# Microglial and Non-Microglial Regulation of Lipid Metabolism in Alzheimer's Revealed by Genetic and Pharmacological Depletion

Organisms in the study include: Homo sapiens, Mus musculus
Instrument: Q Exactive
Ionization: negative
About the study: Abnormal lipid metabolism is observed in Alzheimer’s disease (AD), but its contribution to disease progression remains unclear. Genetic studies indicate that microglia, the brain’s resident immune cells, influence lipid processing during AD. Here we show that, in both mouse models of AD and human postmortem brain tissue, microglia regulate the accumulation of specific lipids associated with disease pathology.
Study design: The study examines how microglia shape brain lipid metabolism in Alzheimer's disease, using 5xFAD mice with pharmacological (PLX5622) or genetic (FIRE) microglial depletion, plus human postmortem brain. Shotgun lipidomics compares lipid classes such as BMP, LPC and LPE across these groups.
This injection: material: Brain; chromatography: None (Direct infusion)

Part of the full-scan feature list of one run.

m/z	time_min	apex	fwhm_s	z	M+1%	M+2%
856.496	1.38	5.1e4	4	-	-	-
785.486	1.38	4.7e4	4	-	-	-
768.455	1.38	4.2e4	4	-	-	-
845.543	1.38	4.2e4	4	-	-	-
872.515	1.39	4.5e4	6	-	-	-
702.541	1.40	5.9e4	5	-	-	-
501.279	1.40	5.3e4	5	-	-	-
921.925	1.40	5.2e4	5	-	-	-
904.926	1.40	5.1e4	5	-	-	-
658.587	1.43	5.6e4	3	-	-	-
545.318	1.45	5.3e4	12	-	-	-
814.719	1.45	4.8e4	3	-	-	-
709.940	1.45	4.6e4	4	-	-	-
772.582	1.45	3.8e4	3	-	-	-
855.520	1.46	5.4e4	8	-	-	-
685.606	1.46	5.3e4	7	-	-	-
785.486	1.47	5.6e4	6	-	-	-
833.517	1.47	5.4e4	7	-	-	-
758.566	1.47	5.3e4	12	-	-	-
681.500	1.47	5.2e4	6	-	-	-
820.602	1.47	4.6e4	13	-	-	-
920.588	1.47	4.6e4	3	-	-	-
527.444	1.47	4.5e4	8	-	-	-
674.583	1.47	4.0e4	5	-	-	-
876.482	1.47	4.0e4	4	-	-	-
823.541	1.48	5.1e4	4	-	-	-
934.938	1.49	5.7e4	12	-	-	-
783.567	1.49	5.6e4	5	-	-	-
856.496	1.49	5.4e4	8	-	-	-
904.513	1.49	5.1e4	15	-	-	-
573.482	1.49	4.8e4	5	-	-	-
784.692	1.49	4.7e4	4	-	-	-
809.587	1.50	5.0e4	12	-	-	-
620.942	1.50	4.0e4	4	-	-	-
870.618	1.53	4.5e4	12	-	-	-
772.581	1.54	3.8e4	4	-	-	-
898.506	1.54	3.6e4	3	-	-	-
923.608	1.58	4.4e4	16	-	-	-
858.923	1.58	3.2e4	4	-	-	-
632.445	1.59	5.2e4	27	-	-	-
